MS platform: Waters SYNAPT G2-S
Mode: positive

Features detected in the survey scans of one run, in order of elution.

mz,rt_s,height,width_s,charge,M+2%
159.080,168,6.4e2,65,-,-
279.091,173,1.2e3,29,-,-
175.075,173,1.1e3,62,-,-
128.062,173,9.5e2,85,-,-
441.139,173,8.1e2,33,-,-
171.117,173,6.7e2,40,-,-
239.126,176,2.3e3,50,-,-
295.151,176,2.2e3,25,-,-
351.140,176,1.4e3,57,-,-
226.083,176,1.3e3,24,-,-
245.116,176,1.0e3,29,-,-
414.268,176,5.8e2,48,-,-
339.140,176,5.6e2,20,-,-
513.133,180,2.3e3,25,-,-
297.111,180,2.0e3,25,-,-
316.122,180,7.6e2,37,-,-
251.164,180,5.8e2,40,-,-
251.126,185,1.7e3,90,-,-
207.065,185,1.5e3,32,-,-
111.080,185,8.9e2,49,-,-
451.156,185,8.9e2,32,-,-
245.078,185,8.3e2,37,-,-
196.097,185,5.6e2,37,-,-
455.224,188,2.3e3,41,-,-
279.121,188,1.3e3,45,-,-
396.168,188,1.3e3,37,-,-
307.151,188,1.0e3,25,-,-
157.101,188,7.6e2,62,-,-
368.138,188,6.2e2,40,-,-
319.152,188,4.2e2,33,-,-
323.157,193,1.8e3,24,-,-
269.149,193,1.5e3,20,-,-
469.168,193,1.4e3,32,-,-
286.109,193,1.3e3,25,-,-
301.123,193,8.1e2,40,-,-
467.150,193,6.1e2,37,-,-
407.129,196,2.3e3,48,-,-
136.931,196,9.0e2,77,-,-
136.048,196,6.8e2,40,-,-
401.119,196,6.7e2,41,-,-
275.128,201,2.4e3,15,-,-
249.148,201,1.6e3,23,-,-
173.096,201,1.6e3,20,-,-
429.173,201,6.5e2,25,-,-
293.172,205,1.6e3,17,-,-
273.166,205,1.2e3,17,-,-
371.127,205,6.9e2,45,-,-
195.100,205,5.6e2,24,-,-
195.066,205,5.3e2,32,-,-
473.198,208,2.1e3,28,-,-
277.105,208,2.1e3,23,-,-
229.141,208,1.4e3,33,-,-
337.164,208,1.0e3,25,-,-
181.086,213,2.3e3,16,-,-
423.125,213,1.9e3,16,-,-
371.167,213,1.8e3,45,-,-
469.178,213,1.7e3,20,-,-
233.153,213,1.4e3,28,-,-
409.182,213,1.3e3,28,-,-
237.043,213,8.0e2,40,-,-
219.064,213,6.2e2,37,-,-
250.111,213,5.2e2,28,-,-
193.051,213,4.6e2,48,-,-
195.087,213,3.4e2,71,-,-
177.164,216,1.8e3,12,-,-
447.197,216,1.3e3,28,-,-
271.151,216,1.1e3,32,-,-
448.253,216,9.6e2,25,-,-
305.136,216,9.5e2,77,-,-
365.119,224,2.0e3,16,-,-
261.110,224,1.9e3,28,-,-
391.099,224,1.7e3,23,-,-
165.054,229,2.4e3,25,-,-
358.222,229,2.4e3,28,-,-
135.117,229,2.3e3,23,-,-
146.060,229,1.9e3,32,-,-
203.106,229,1.5e3,36,-,-
173.078,229,1.5e3,15,-,-
394.195,229,1.4e3,20,-,-
221.116,229,1.4e3,15,-,-
429.181,229,1.3e3,28,-,-
349.090,229,1.1e3,20,-,-
231.099,229,1.0e3,33,-,-
282.221,229,4.1e2,40,-,-
141.018,229,3.7e2,28,-,-
135.992,229,3.3e2,28,-,-
497.124,233,2.0e3,28,-,-
161.096,233,1.9e3,16,-,-
223.097,233,1.1e3,23,-,-
477.135,233,9.8e2,28,-,-
294.136,233,3.0e2,45,-,-
167.107,236,2.4e3,15,-,-
137.060,236,1.9e3,25,-,-
189.091,236,1.7e3,36,-,-
215.107,236,1.6e3,28,-,-
405.114,236,1.6e3,23,-,-
443.151,236,1.5e3,23,-,-
229.081,236,8.8e2,32,-,-
277.142,236,7.7e2,52,-,-
389.120,236,5.9e2,28,-,-
200.052,236,5.6e2,32,-,-
327.197,236,5.2e2,36,-,-
361.138,241,1.5e3,15,-,-
423.126,241,1.5e3,28,-,-
241.141,241,1.0e3,36,-,-
397.144,241,8.1e2,23,-,-
171.100,241,3.5e2,36,-,-
173.132,244,2.4e3,16,-,-
252.044,244,5.0e2,28,-,-
147.044,244,4.5e2,33,-,-
297.167,244,3.8e2,33,-,-
214.987,244,2.8e2,36,-,-
399.161,249,1.3e3,16,-,-
235.169,249,1.2e3,20,-,-
289.103,249,1.1e3,25,-,-
201.956,249,5.8e2,181,-,-
138.054,249,5.0e2,28,-,-
192.949,249,4.7e2,65,-,-
196.912,249,3.3e2,48,-,-
326.196,253,1.8e3,48,-,-
135.117,253,1.7e3,16,-,-
139.007,253,1.3e3,16,-,-
548.270,253,1.0e3,20,-,-
236.938,253,7.9e2,64,-,-
455.191,253,7.8e2,23,-,-
234.082,253,5.3e2,28,-,-
156.042,253,4.6e2,69,-,-
133.065,257,1.8e3,15,-,-
364.059,257,1.5e3,20,-,-
182.058,257,1.1e3,43,-,-
473.234,257,1.0e3,32,-,-
193.132,257,6.3e2,33,-,-
169.086,257,5.4e2,36,-,-
319.152,257,4.9e2,36,-,-
467.152,257,4.5e2,33,-,-
287.201,261,2.2e3,12,-,-
431.133,261,5.2e2,28,-,-
221.078,264,2.2e3,20,-,-
149.096,264,2.2e3,15,-,-
355.172,264,1.8e3,33,-,-
135.992,264,3.3e2,81,-,-
409.182,269,2.1e3,20,1,-
455.184,269,1.2e3,32,-,-
175.148,269,7.5e2,17,-,-
353.159,269,4.3e2,32,-,-
236.168,269,3.0e2,33,-,-
203.106,273,2.4e3,32,-,-
145.101,273,2.4e3,17,-,-
143.085,273,2.4e3,28,-,-
119.086,273,2.2e3,17,-,-
147.117,273,2.0e3,17,-,-
137.133,273,1.9e3,17,-,-
132.081,273,1.8e3,25,-,-
187.111,273,1.8e3,32,-,-
159.029,273,1.7e3,20,-,-
131.085,273,1.7e3,17,-,-
183.116,273,1.7e3,32,-,-
330.163,273,1.6e3,17,1,-
128.062,273,1.6e3,20,-,-
175.112,273,1.5e3,17,-,-
235.096,273,1.5e3,33,-,-
405.084,273,1.5e3,23,-,-
109.101,273,1.4e3,17,-,-
189.128,273,1.3e3,35,-,-
159.080,273,1.2e3,32,-,-
171.117,273,1.2e3,20,-,-
179.106,273,1.2e3,17,-,-
157.101,273,1.1e3,17,-,-
217.086,273,1.1e3,21,-,-
141.070,273,1.1e3,25,-,-
207.138,273,1.0e3,28,-,-
123.044,273,9.7e2,40,-,-
351.140,273,9.4e2,28,-,-
402.089,273,9.0e2,28,-,-
237.148,273,9.0e2,21,-,-
169.101,273,8.9e2,36,-,-
155.085,273,8.2e2,28,-,-
195.116,273,7.1e2,33,-,-
207.104,273,7.1e2,32,-,-
109.065,273,6.8e2,28,-,-
187.075,273,6.8e2,36,-,-
203.142,273,6.7e2,28,-,-
315.124,273,6.5e2,52,-,-
199.111,273,6.2e2,32,-,-
211.133,277,7.3e2,32,-,-
131.950,277,5.9e2,185,-,-
393.153,277,4.7e2,33,-,-
451.152,281,1.7e3,16,-,-
233.153,281,1.5e3,23,-,-
141.959,281,1.0e3,189,-,-
221.116,281,8.9e2,23,-,-
291.121,286,1.9e3,28,-,-
292.075,286,1.4e3,28,-,-
235.132,286,1.4e3,45,-,-
147.080,286,1.3e3,20,-,-
273.110,286,1.1e3,35,-,-
266.059,286,9.4e2,33,-,-
154.966,286,7.1e2,45,-,-
179.065,286,5.7e2,92,-,-
209.928,286,4.5e2,107,-,-
280.097,286,3.6e2,84,-,-
486.231,286,3.5e2,28,-,-
249.148,289,1.9e3,16,-,-
163.111,289,1.8e3,12,-,-
457.202,289,1.7e3,20,-,-
407.165,289,1.5e3,15,-,-
279.122,289,9.6e2,41,-,-
339.177,289,7.5e2,48,-,-
454.212,289,4.9e2,40,-,-
196.975,289,4.6e2,36,-,-
113.940,289,4.6e2,56,-,-
309.080,289,3.3e2,48,-,-
209.154,289,3.2e2,28,-,-
112.956,292,8.6e2,192,-,-
229.085,292,7.3e2,20,-,-
356.241,292,6.5e2,40,-,-
110.009,292,4.4e2,40,-,-
102.013,292,4.1e2,104,-,-
163.075,297,2.2e3,16,-,-
268.910,297,1.6e3,177,-,-
191.143,297,1.6e3,45,-,-
125.986,297,1.4e3,283,-,-
191.940,297,7.8e2,129,-,-
245.894,297,7.7e2,127,-,-
237.110,297,6.8e2,40,-,-
209.939,297,6.0e2,92,-,-
181.933,297,4.8e2,152,-,-
537.229,301,2.4e3,16,-,-
165.090,301,2.3e3,23,-,-
413.140,301,1.5e3,21,-,-
158.961,301,1.1e3,132,-,-
223.907,301,7.8e2,77,-,-
213.923,301,3.1e2,64,-,-
107.085,305,1.7e3,16,-,-
189.093,305,4.5e2,53,-,-
465.170,305,4.4e2,40,-,-
261.112,305,2.7e2,36,-,-
140.993,305,2.3e2,28,-,-
387.154,305,1.7e2,16,-,-
251.164,309,2.0e3,24,-,-
209.117,309,1.9e3,13,-,-
371.166,309,1.3e3,23,-,-
289.102,309,7.5e2,16,-,-
192.948,309,6.9e2,48,-,-
469.165,309,3.7e2,33,-,-
269.910,309,3.3e2,48,-,-
181.085,314,1.8e3,12,-,-
177.054,314,1.5e3,15,-,-
471.218,314,1.4e3,12,-,-
532.026,314,1.3e3,12,-,-
153.019,314,1.2e3,12,-,-
517.070,314,8.4e2,12,-,-
208.944,314,8.0e2,76,-,-
309.180,314,4.7e2,36,-,-
386.149,314,3.9e2,36,-,-
126.971,317,1.3e3,165,-,-
151.922,317,1.2e3,92,-,-
144.992,317,8.8e2,172,-,-
167.917,317,7.0e2,149,-,-
184.886,317,4.3e2,36,-,-
214.917,317,3.8e2,48,-,-
201.886,317,3.6e2,48,-,-
177.958,317,2.1e2,24,-,-
190.933,320,1.9e3,84,1,-
233.078,320,1.2e3,15,-,-
117.935,320,9.7e2,231,-,-
159.956,320,8.0e2,88,-,-
237.934,320,6.3e2,84,-,-
345.179,320,5.9e2,20,-,-
383.134,320,4.6e2,23,-,-
141.068,320,4.1e2,33,-,-
168.102,320,3.7e2,20,-,-
193.917,320,3.4e2,71,-,-
567.297,320,2.5e2,23,-,-
297.167,325,1.8e3,33,-,-
429.172,325,1.6e3,28,-,-
217.158,325,1.6e3,16,-,-
130.966,325,8.4e2,149,-,-
149.024,325,6.5e2,16,-,-
179.917,325,4.0e2,132,-,-
286.923,325,3.9e2,24,-,-
285.881,325,2.9e2,20,-,-
236.939,329,1.2e3,69,-,-
218.928,329,1.0e3,160,-,-
142.966,329,8.2e2,194,-,-
250.899,329,6.4e2,84,-,-
137.964,329,3.2e2,49,-,-
175.075,333,2.2e3,21,-,-
203.106,333,1.9e3,16,-,-
407.130,333,1.6e3,16,-,-
180.102,337,2.3e3,16,-,-
116.975,337,3.9e2,48,-,-
401.176,341,2.2e3,15,-,-
535.144,341,7.2e2,20,-,-
282.222,341,4.6e2,79,-,-
116.951,341,3.8e2,31,-,-
261.128,341,2.9e2,28,-,-
425.140,348,1.6e3,25,-,-
227.128,348,1.6e3,15,-,-
213.091,348,7.4e2,37,-,-
114.971,348,6.8e2,192,-,-
215.143,348,6.6e2,15,-,-
140.068,353,2.0e3,190,-,-
221.116,353,1.9e3,28,-,-
239.089,353,1.4e3,32,-,-
223.132,353,1.3e3,36,-,-
269.137,353,7.9e2,20,-,-
409.182,357,2.5e3,32,-,-
413.215,357,2.3e3,32,-,-
530.250,357,1.3e3,25,-,-
149.059,357,1.2e3,44,-,-
130.050,357,1.1e3,17,-,-
193.159,357,7.2e2,41,-,-
259.094,362,2.2e3,33,-,-
303.195,362,1.9e3,22,-,-
161.060,362,1.6e3,50,-,-
356.243,362,1.6e3,20,-,-
236.167,362,1.2e3,24,-,-
209.115,362,9.6e2,42,-,-
179.069,362,9.6e2,28,-,-
205.086,362,8.9e2,24,-,-
217.105,362,6.5e2,117,-,-
445.147,362,6.2e2,45,-,-
239.127,362,5.7e2,17,-,-
120.081,362,5.3e2,28,-,-
327.168,362,5.3e2,20,-,-
372.237,365,2.2e3,17,-,-
201.128,365,2.1e3,50,-,-
245.116,365,2.0e3,17,-,-
435.161,365,1.6e3,62,-,-
187.112,365,1.3e3,54,-,-
427.157,365,1.1e3,32,-,-
211.132,365,1.0e3,28,-,-
243.138,365,9.5e2,29,-,-
375.255,365,8.8e2,36,-,-
193.085,365,5.1e2,50,-,-
499.216,370,7.8e2,32,-,-
471.218,373,2.0e3,20,-,-
203.070,373,1.9e3,54,-,-
337.162,373,8.5e2,32,-,-
291.120,377,2.4e3,58,-,-
233.153,377,2.1e3,41,-,-
161.096,377,2.0e3,34,-,-
135.081,377,2.0e3,54,-,-
219.138,377,1.6e3,58,-,-
379.174,377,6.5e2,29,-,-
179.107,382,2.2e3,13,-,-
335.220,382,1.8e3,32,-,-
297.167,382,1.8e3,46,-,-
165.070,382,1.6e3,49,-,-
181.086,382,1.6e3,20,-,-
203.143,382,1.4e3,83,-,-
141.070,382,1.4e3,78,-,-
129.069,382,1.4e3,46,-,-
169.101,382,1.3e3,66,-,-
527.243,382,1.2e3,29,-,-
227.144,382,1.2e3,32,-,-
152.062,382,1.2e3,29,-,-
215.143,382,1.0e3,32,-,-
173.096,382,9.9e2,54,-,-
153.069,382,9.6e2,37,-,-
171.117,385,2.4e3,29,-,-
201.164,385,2.4e3,49,-,-
213.163,385,2.1e3,32,-,-
259.133,385,2.1e3,20,-,-
137.096,385,1.8e3,13,-,-
197.132,385,1.8e3,25,-,-
211.148,385,1.7e3,25,-,-
157.101,385,1.7e3,62,-,-
185.132,385,1.4e3,78,-,-
189.127,385,1.3e3,62,-,-
183.117,385,1.2e3,46,-,-
339.178,385,1.1e3,36,-,-
155.086,385,1.1e3,20,-,-
130.050,390,2.0e3,20,-,-
285.184,390,1.7e3,46,-,-
393.223,390,1.2e3,78,-,-
305.174,390,1.1e3,46,-,-
154.966,390,8.7e2,29,-,-
251.162,390,7.3e2,49,-,-
397.182,394,2.4e3,22,-,-
128.062,394,2.3e3,49,-,-
147.080,394,2.0e3,37,-,-
551.277,394,1.9e3,29,-,-
205.122,394,1.9e3,41,-,-
162.112,394,1.9e3,29,-,-
425.176,394,1.6e3,25,-,-
316.157,394,1.5e3,34,-,-
163.112,394,1.5e3,49,-,-
241.195,394,1.4e3,49,-,-
353.192,394,1.4e3,54,-,-
273.184,394,1.3e3,50,-,-
129.070,394,1.3e3,34,-,-
303.156,394,1.3e3,69,-,-
249.184,394,1.3e3,58,-,-
309.167,394,1.2e3,86,-,-
378.227,394,1.2e3,16,-,-
249.147,394,1.1e3,49,-,-
335.184,394,9.9e2,57,-,-
307.152,394,9.8e2,58,-,-
